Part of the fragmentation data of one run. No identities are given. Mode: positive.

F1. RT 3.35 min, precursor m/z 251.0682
- 95.0463 : 4
- 105.0298 : 7
- 120.0442 : 6
- 121.0263 : 12
- 127.0750 : 5
- 138.0267 : 7
- 138.0545 : 5
- 155.1016 : 4
- 166.0508 : 100
- 167.0494 : 5
- 174.1034 : 4
- 175.1080 : 4
- 195.0623 : 4
- 251.0672 : 41

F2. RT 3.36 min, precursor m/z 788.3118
- 105.0334 : 36
- 121.0289 : 6
- 175.0423 : 7
- 176.0706 : 9
- 177.0535 : 5
- 185.1019 : 4
- 207.0669 : 10
- 223.0927 : 10
- 224.1076 : 100
- 225.1085 : 8
- 229.0839 : 5
- 242.1186 : 42
- 243.1206 : 10
- 245.0806 : 4

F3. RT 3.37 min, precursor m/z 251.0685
- 77.0376 : 4
- 113.0592 : 6
- 121.0297 : 23
- 138.0535 : 7
- 143.0885 : 4
- 147.0770 : 4
- 149.0529 : 7
- 161.1400 : 5
- 166.0119 : 5
- 166.0502 : 100
- 166.0859 : 4
- 167.0526 : 7
- 233.1567 : 5
- 251.0700 : 61

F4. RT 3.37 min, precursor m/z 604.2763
- 127.0408 : 7
- 173.0841 : 11
- 200.0714 : 38
- 201.0765 : 8
- 218.0821 : 97
- 219.0840 : 8
- 344.1142 : 39
- 345.2412 : 11
- 349.1412 : 20
- 362.1263 : 28
- 363.1324 : 7
- 380.1370 : 25
- 381.1350 : 7
- 604.2770 : 100

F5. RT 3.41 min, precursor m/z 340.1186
- 171.0706 : 3
- 177.0579 : 4
- 221.1926 : 4
- 236.1594 : 3
- 262.0933 : 4
- 279.0828 : 6
- 292.0551 : 9
- 307.0853 : 36
- 308.0890 : 9
- 322.1080 : 96
- 323.1081 : 9
- 338.0629 : 22
- 338.1003 : 3
- 340.1206 : 100

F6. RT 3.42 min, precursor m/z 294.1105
- 144.0822 : 13
- 147.0434 : 99
- 148.0455 : 11
- 159.0779 : 14
- 172.0756 : 33
- 202.0869 : 47
- 203.0897 : 29
- 226.0859 : 27
- 251.0682 : 36
- 252.0707 : 19
- 274.1435 : 47
- 275.1487 : 17
- 279.0867 : 16
- 294.1123 : 100

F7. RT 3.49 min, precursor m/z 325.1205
- 134.0599 : 20
- 194.0758 : 6
- 201.0589 : 7
- 233.0584 : 6
- 237.0923 : 7
- 239.0719 : 15
- 265.0849 : 51
- 271.1011 : 11
- 285.1106 : 9
- 292.0734 : 8
- 293.0799 : 8
- 297.1137 : 11
- 307.0992 : 12
- 325.1252 : 100

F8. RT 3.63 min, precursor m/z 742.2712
- 105.0331 : 26
- 106.0354 : 3
- 145.0276 : 8
- 147.0455 : 2
- 177.0544 : 23
- 178.0583 : 3
- 207.0701 : 4
- 224.1069 : 100
- 225.1099 : 17
- 242.1179 : 44
- 243.1235 : 5
- 339.1032 : 3
- 376.6617 : 3
- 738.3688 : 9

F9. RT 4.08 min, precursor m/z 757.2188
- 127.0378 : 10
- 141.0541 : 11
- 165.0556 : 14
- 177.0515 : 5
- 183.0652 : 100
- 184.0701 : 7
- 195.0653 : 6
- 207.0658 : 8
- 224.1086 : 5
- 225.0752 : 19
- 291.0897 : 7
- 557.1443 : 9
- 558.1516 : 5
- 575.1636 : 9

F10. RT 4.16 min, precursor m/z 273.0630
- 174.0532 : 2
- 184.0388 : 7
- 202.0488 : 4
- 211.0641 : 3
- 212.0321 : 3
- 216.0645 : 11
- 217.0702 : 5
- 230.0450 : 14
- 231.0503 : 2
- 239.0586 : 5
- 244.0596 : 5
- 245.0668 : 9
- 257.0683 : 7
- 273.0637 : 100

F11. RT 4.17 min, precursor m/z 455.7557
- 86.0966 : 100
- 136.0768 : 18
- 155.0788 : 22
- 168.0974 : 13
- 214.1192 : 18
- 242.1138 : 15
- 261.1284 : 23
- 311.1713 : 16
- 321.1595 : 20
- 339.1646 : 24
- 342.1786 : 16
- 362.0551 : 16
- 410.2455 : 23
- 454.1974 : 16

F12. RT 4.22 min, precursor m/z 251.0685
- 93.8863 : 9
- 107.0885 : 14
- 121.0766 : 12
- 123.0774 : 11
- 125.0985 : 14
- 157.1030 : 11
- 158.1168 : 10
- 173.0658 : 19
- 179.0282 : 15
- 185.1285 : 9
- 193.0810 : 20
- 215.1062 : 10
- 222.0397 : 13
- 251.0692 : 100

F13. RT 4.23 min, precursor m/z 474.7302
- 125.0217 : 13
- 133.0650 : 11
- 229.0884 : 54
- 230.0902 : 19
- 245.1194 : 42
- 251.0690 : 45
- 269.0829 : 22
- 415.2166 : 44
- 451.7272 : 10
- 461.2327 : 10
- 466.2283 : 10
- 472.1995 : 19
- 473.1882 : 10
- 474.7311 : 100

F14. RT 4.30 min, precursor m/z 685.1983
- 339.0705 : 11
- 340.0718 : 2
- 351.2122 : 4
- 354.0941 : 100
- 355.0976 : 22
- 356.0991 : 2

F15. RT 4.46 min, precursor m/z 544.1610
- 227.0662 : 9
- 273.0602 : 11
- 274.0704 : 6
- 288.0867 : 13
- 301.0582 : 35
- 302.0642 : 7
- 302.1013 : 5
- 303.0693 : 3
- 303.1110 : 4
- 316.0822 : 100
- 317.0844 : 24
- 318.0952 : 5
- 541.1389 : 4
- 544.1630 : 39

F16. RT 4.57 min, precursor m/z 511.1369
- 185.0976 : 3
- 241.0476 : 2
- 245.0776 : 3
- 251.0672 : 9
- 265.0850 : 21
- 267.0644 : 100
- 268.0685 : 21
- 269.0721 : 3
- 281.0809 : 14
- 282.0732 : 2
- 283.0959 : 2
- 285.0726 : 20
- 299.0878 : 5
- 509.2122 : 8

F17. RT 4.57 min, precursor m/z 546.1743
- 199.1096 : 21
- 217.1183 : 11
- 227.0331 : 15
- 229.0891 : 13
- 245.0882 : 19
- 267.0638 : 36
- 287.0555 : 15
- 301.1114 : 12
- 302.0696 : 19
- 302.1024 : 100
- 303.0999 : 24
- 543.1798 : 11
- 543.3264 : 11
- 544.1632 : 12

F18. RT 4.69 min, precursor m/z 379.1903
- 95.0100 : 12
- 159.0083 : 100
- 160.0119 : 5
- 161.0061 : 3
- 379.1909 : 11

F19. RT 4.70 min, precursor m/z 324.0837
- 134.0587 : 70
- 203.0352 : 12
- 239.0710 : 32
- 243.0531 : 22
- 255.0658 : 18
- 258.0748 : 27
- 271.0999 : 28
- 281.0776 : 18
- 285.1107 : 19
- 294.0410 : 18
- 297.1126 : 26
- 308.0862 : 17
- 322.1697 : 13
- 324.0818 : 100

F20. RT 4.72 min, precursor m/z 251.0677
- 166.0858 : 13
- 181.0663 : 8
- 183.0305 : 7
- 189.0924 : 9
- 195.0636 : 7
- 201.0068 : 6
- 211.0582 : 7
- 217.1135 : 11
- 218.1118 : 8
- 230.0418 : 6
- 233.1189 : 6
- 240.0586 : 7
- 249.0584 : 6
- 251.0662 : 100

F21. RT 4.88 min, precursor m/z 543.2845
- 180.0804 : 8
- 181.0892 : 61
- 182.0958 : 8
- 188.0701 : 15
- 196.1119 : 50
- 197.1138 : 9
- 224.1093 : 10
- 242.1154 : 22
- 260.1277 : 53
- 261.1310 : 10
- 266.1535 : 25
- 287.0793 : 8
- 302.1024 : 20
- 543.2864 : 100

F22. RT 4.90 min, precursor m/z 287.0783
- 182.0607 : 13
- 197.0829 : 11
- 215.0577 : 18
- 225.0785 : 47
- 226.0815 : 10
- 243.0548 : 12
- 244.0599 : 23
- 253.0733 : 44
- 258.0760 : 18
- 271.0834 : 65
- 272.0550 : 12
- 272.0883 : 11
- 273.0607 : 10
- 287.0783 : 100

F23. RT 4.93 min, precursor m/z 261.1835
- 149.0627 : 2
- 159.0416 : 2
- 189.0558 : 2
- 205.0497 : 2
- 206.0577 : 2
- 214.9457 : 2
- 217.0458 : 2
- 227.0651 : 2
- 229.0493 : 6
- 230.0542 : 6
- 243.1053 : 4
- 245.0858 : 2
- 259.0989 : 6
- 261.1840 : 100

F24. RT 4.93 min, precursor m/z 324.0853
- 183.0760 : 12
- 191.0878 : 10
- 199.0364 : 10
- 239.0700 : 19
- 259.1076 : 12
- 267.1018 : 11
- 271.1011 : 34
- 281.0827 : 48
- 282.0779 : 13
- 285.1096 : 25
- 297.1135 : 15
- 309.0628 : 12
- 322.1095 : 16
- 324.0871 : 100

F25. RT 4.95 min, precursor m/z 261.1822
- 171.0756 : 5
- 188.0763 : 3
- 189.0555 : 7
- 203.0660 : 3
- 205.0582 : 5
- 218.0542 : 8
- 228.0747 : 5
- 229.0465 : 7
- 230.0534 : 6
- 243.0615 : 3
- 243.1011 : 6
- 244.0695 : 3
- 259.0965 : 17
- 261.1831 : 100

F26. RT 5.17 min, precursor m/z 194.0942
- 95.0865 : 8
- 116.0600 : 15
- 121.0656 : 11
- 133.0650 : 25
- 135.0435 : 8
- 147.0465 : 11
- 148.0115 : 7
- 151.0755 : 24
- 163.0770 : 23
- 170.0424 : 11
- 179.0708 : 24
- 180.0739 : 13
- 184.0509 : 8
- 194.0951 : 100

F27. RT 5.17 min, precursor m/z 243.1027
- 115.0533 : 7
- 131.0493 : 40
- 145.0624 : 7
- 159.0441 : 20
- 173.0599 : 9
- 175.0385 : 15
- 185.0660 : 12
- 187.0382 : 18
- 188.0711 : 7
- 189.0558 : 61
- 195.0810 : 10
- 197.0612 : 6
- 201.0543 : 20
- 243.1036 : 100

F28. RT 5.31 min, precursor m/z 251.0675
- 217.1191 : 1
- 231.1417 : 1
- 249.1521 : 1
- 251.0684 : 100

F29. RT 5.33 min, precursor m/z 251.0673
- 134.0616 : 1
- 152.0706 : 1
- 251.0681 : 100

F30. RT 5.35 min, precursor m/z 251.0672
- 99.0449 : 1
- 134.0575 : 2
- 152.0698 : 1
- 251.0681 : 100

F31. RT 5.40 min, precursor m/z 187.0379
- 103.0551 : 1
- 115.0529 : 4
- 116.0582 : 1
- 128.0615 : 1
- 131.0485 : 37
- 132.0512 : 5
- 133.0663 : 1
- 143.0491 : 3
- 157.0654 : 1
- 159.0438 : 13
- 160.0466 : 1
- 171.0431 : 3
- 185.0593 : 2
- 187.0385 : 100

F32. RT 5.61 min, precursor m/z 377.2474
- 85.0637 : 29
- 169.1246 : 21
- 178.0285 : 37
- 193.0534 : 86
- 194.0547 : 28
- 221.1382 : 20
- 229.0880 : 27
- 261.1636 : 32
- 275.1594 : 21
- 275.1714 : 20
- 279.1714 : 26
- 345.0659 : 18
- 359.2368 : 60
- 377.2445 : 100

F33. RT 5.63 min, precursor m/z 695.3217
- 137.0594 : 4
- 175.0387 : 10
- 229.0864 : 100
- 230.0887 : 18
- 291.1020 : 5
- 323.1268 : 4
- 337.1550 : 4
- 343.1553 : 4
- 359.2367 : 5
- 377.2492 : 4
- 405.1252 : 4
- 465.1502 : 8
- 467.2061 : 50
- 468.2069 : 20

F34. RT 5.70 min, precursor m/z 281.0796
- 168.0827 : 2
- 180.0819 : 2
- 181.0889 : 11
- 182.0994 : 1
- 183.1064 : 1
- 194.0959 : 1
- 196.1114 : 5
- 224.1084 : 2
- 225.0426 : 2
- 236.1471 : 1
- 238.1603 : 1
- 266.1586 : 4
- 267.0535 : 2
- 281.0801 : 100

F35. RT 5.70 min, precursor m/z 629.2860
- 228.0709 : 3
- 259.0967 : 10
- 267.0673 : 2
- 281.0782 : 3
- 282.0742 : 2
- 297.0615 : 8
- 312.0869 : 12
- 326.1375 : 100
- 327.1410 : 15
- 339.1129 : 2
- 368.1495 : 43
- 369.1516 : 13
- 370.1305 : 4
- 416.1178 : 2

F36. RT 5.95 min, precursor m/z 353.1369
- 229.0793 : 2
- 233.0791 : 7
- 257.0646 : 2
- 285.0621 : 15
- 286.0673 : 3
- 293.1270 : 3
- 298.0659 : 3
- 300.0878 : 16
- 326.1035 : 3
- 331.0471 : 3
- 336.1185 : 4
- 349.0659 : 2
- 351.1606 : 4
- 353.1401 : 100

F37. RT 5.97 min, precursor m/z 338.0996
- 169.1345 : 3
- 201.1669 : 5
- 213.0911 : 3
- 219.1713 : 4
- 226.0586 : 3
- 254.0455 : 4
- 255.0547 : 3
- 271.0469 : 6
- 310.0709 : 17
- 311.0746 : 3
- 321.2450 : 3
- 325.0966 : 19
- 336.2142 : 3
- 338.1018 : 100

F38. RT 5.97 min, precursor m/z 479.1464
- 158.0704 : 2
- 189.0553 : 2
- 191.0374 : 3
- 213.1240 : 2
- 224.1087 : 4
- 251.0679 : 96
- 252.0723 : 6
- 258.0740 : 2
- 266.0698 : 2
- 269.0776 : 16
- 281.0751 : 3
- 477.2259 : 20
- 479.1494 : 100

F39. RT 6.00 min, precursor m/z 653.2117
- 243.1015 : 11
- 300.0856 : 4
- 301.0944 : 3
- 316.1216 : 5
- 328.1167 : 3
- 335.2203 : 11
- 336.2282 : 3
- 338.1004 : 100
- 339.0492 : 3
- 339.1034 : 15
- 340.1066 : 3
- 354.0644 : 3
- 356.1432 : 3
- 411.2253 : 3

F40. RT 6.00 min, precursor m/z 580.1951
- 265.0841 : 100
- 266.0874 : 21
- 267.0880 : 3
- 286.0688 : 2
- 316.1206 : 3
- 335.2190 : 4
- 338.0995 : 29
- 339.1055 : 7

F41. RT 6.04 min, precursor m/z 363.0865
- 131.0490 : 23
- 189.0548 : 100
- 190.0582 : 10
- 336.0871 : 5
- 363.0895 : 4

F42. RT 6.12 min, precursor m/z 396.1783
- 107.0504 : 9
- 159.0495 : 8
- 161.1321 : 8
- 170.0470 : 8
- 173.0226 : 54
- 199.1090 : 12
- 200.1049 : 13
- 208.0124 : 40
- 240.1028 : 12
- 272.0696 : 10
- 281.0721 : 11
- 326.1340 : 10
- 386.1051 : 11
- 396.1802 : 100

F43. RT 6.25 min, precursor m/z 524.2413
- 225.0521 : 3
- 267.0648 : 2
- 267.1000 : 16
- 268.1040 : 3
- 279.0636 : 2
- 280.1315 : 100
- 281.0792 : 3
- 281.1350 : 20
- 282.1444 : 3
- 423.2184 : 3

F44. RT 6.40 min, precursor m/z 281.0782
- 131.0746 : 7
- 133.0458 : 7
- 133.0636 : 8
- 134.0591 : 36
- 220.1131 : 10
- 221.1157 : 13
- 224.1067 : 17
- 227.0683 : 17
- 229.0934 : 7
- 236.1427 : 7
- 242.1011 : 7
- 266.1197 : 12
- 272.0763 : 12
- 281.0806 : 100

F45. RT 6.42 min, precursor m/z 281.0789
- 81.0695 : 7
- 106.0681 : 9
- 116.0513 : 11
- 133.0658 : 8
- 134.0603 : 100
- 135.0459 : 12
- 153.0561 : 5
- 176.0730 : 6
- 181.0951 : 4
- 197.0595 : 5
- 236.1437 : 4
- 251.1357 : 4
- 266.1168 : 20
- 281.0804 : 63

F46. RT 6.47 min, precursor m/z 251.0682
- 95.0833 : 4
- 151.1405 : 5
- 159.0322 : 9
- 166.0921 : 5
- 177.0475 : 4
- 180.0817 : 6
- 181.0905 : 5
- 193.0892 : 5
- 195.0650 : 11
- 200.0607 : 7
- 205.9054 : 5
- 218.0645 : 4
- 232.1422 : 4
- 251.0695 : 100

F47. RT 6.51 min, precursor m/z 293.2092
- 83.0511 : 2
- 109.1050 : 3
- 134.0370 : 2
- 134.0587 : 4
- 175.1103 : 2
- 175.1530 : 2
- 183.0782 : 3
- 242.9883 : 2
- 247.2370 : 2
- 251.0673 : 36
- 252.0734 : 10
- 264.2700 : 4
- 269.0790 : 11
- 293.2095 : 100

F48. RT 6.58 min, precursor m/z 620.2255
- 245.1158 : 6
- 267.0992 : 82
- 268.1027 : 12
- 274.1095 : 6
- 285.1061 : 10
- 291.1050 : 6
- 376.1162 : 100
- 377.1200 : 21
- 387.1620 : 30
- 387.6625 : 21
- 388.1623 : 12
- 395.1482 : 7
- 500.2109 : 15
- 500.7100 : 13

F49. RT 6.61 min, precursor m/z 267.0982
- 135.0632 : 2
- 136.0655 : 1
- 152.0634 : 1
- 159.0852 : 1
- 194.1005 : 1
- 212.1052 : 1
- 215.1025 : 1
- 215.1429 : 1
- 250.1559 : 1
- 251.1735 : 1
- 267.0986 : 100

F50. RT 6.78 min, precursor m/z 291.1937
- 85.1061 : 6
- 89.0592 : 19
- 133.0884 : 10
- 151.0950 : 12
- 229.0875 : 11
- 230.0852 : 6
- 231.0583 : 11
- 251.0243 : 5
- 251.0695 : 79
- 252.0791 : 11
- 258.0864 : 5
- 269.0749 : 17
- 275.0738 : 10
- 291.1958 : 100

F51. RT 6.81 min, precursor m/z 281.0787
- 133.0653 : 10
- 133.1009 : 8
- 136.9314 : 8
- 139.0117 : 11
- 142.0714 : 10
- 163.1541 : 10
- 165.0640 : 7
- 165.1564 : 7
- 175.0408 : 11
- 184.0753 : 9
- 189.0548 : 13
- 223.1689 : 7
- 249.0817 : 7
- 281.0802 : 100

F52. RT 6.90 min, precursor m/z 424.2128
- 153.0186 : 7
- 205.0885 : 4
- 231.0650 : 5
- 255.1394 : 7
- 257.1541 : 15
- 285.0635 : 51
- 286.0692 : 8
- 287.1297 : 4
- 300.0874 : 100
- 301.0903 : 14
- 354.1327 : 9
- 356.1510 : 63
- 357.1550 : 10
- 424.2142 : 4

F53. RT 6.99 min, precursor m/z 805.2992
- 251.0686 : 5
- 265.0840 : 14
- 493.1634 : 100
- 494.1667 : 30
- 495.1692 : 6

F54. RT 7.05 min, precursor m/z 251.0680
- 145.0988 : 4
- 149.1329 : 7
- 155.0173 : 3
- 162.0680 : 6
- 175.0768 : 7
- 177.0480 : 8
- 181.0821 : 3
- 189.1709 : 4
- 216.0708 : 4
- 231.1010 : 5
- 232.1023 : 8
- 234.1270 : 3
- 249.1084 : 6
- 251.0690 : 100

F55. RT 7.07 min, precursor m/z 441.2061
- 145.0659 : 46
- 158.0596 : 16
- 185.0969 : 21
- 189.0526 : 66
- 190.0589 : 26
- 200.1060 : 100
- 203.0726 : 28
- 229.0834 : 24
- 309.1511 : 46
- 319.1002 : 27
- 320.0985 : 15
- 345.1148 : 17
- 439.1983 : 25
- 441.2094 : 40

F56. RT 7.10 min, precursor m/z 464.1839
- 222.0894 : 15
- 223.0927 : 2
- 265.0843 : 100
- 266.0891 : 14
- 464.1848 : 70

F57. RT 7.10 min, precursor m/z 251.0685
- 109.1013 : 7
- 125.0958 : 5
- 159.0434 : 5
- 166.0940 : 5
- 191.0753 : 4
- 209.1228 : 4
- 221.1154 : 7
- 224.1361 : 5
- 227.0738 : 5
- 228.0822 : 9
- 228.9103 : 7
- 242.0467 : 5
- 249.1844 : 10
- 251.0707 : 100

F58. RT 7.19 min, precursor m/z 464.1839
- 200.1074 : 5
- 222.0881 : 14
- 223.0910 : 2
- 240.1020 : 2
- 265.0844 : 87
- 266.0882 : 13
- 288.0871 : 2
- 382.1059 : 4
- 464.1846 : 100

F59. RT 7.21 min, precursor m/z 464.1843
- 133.1013 : 8
- 147.1176 : 11
- 161.1368 : 7
- 222.0937 : 16
- 229.0876 : 10
- 265.0859 : 100
- 266.0865 : 20
- 273.0635 : 23
- 288.0882 : 34
- 299.1615 : 10
- 416.1497 : 8
- 423.1712 : 7
- 462.2723 : 7
- 464.1819 : 74

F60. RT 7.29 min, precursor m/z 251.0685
- 85.0514 : 3
- 85.0678 : 5
- 127.0125 : 3
- 137.0218 : 3
- 167.0380 : 3
- 194.0740 : 3
- 196.1147 : 4
- 217.1938 : 3
- 221.1289 : 4
- 233.1992 : 4
- 237.0320 : 3
- 249.1056 : 2
- 249.1905 : 3
- 251.0675 : 100

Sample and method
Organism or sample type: Citrus sinensis
Mass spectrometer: maXis 4G
Preparation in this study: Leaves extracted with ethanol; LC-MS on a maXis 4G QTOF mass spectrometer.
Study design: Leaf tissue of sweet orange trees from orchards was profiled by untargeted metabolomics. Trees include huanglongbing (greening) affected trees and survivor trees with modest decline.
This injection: method: maXis 4G LC-MS; extract: ethanol; material: leaf
Study: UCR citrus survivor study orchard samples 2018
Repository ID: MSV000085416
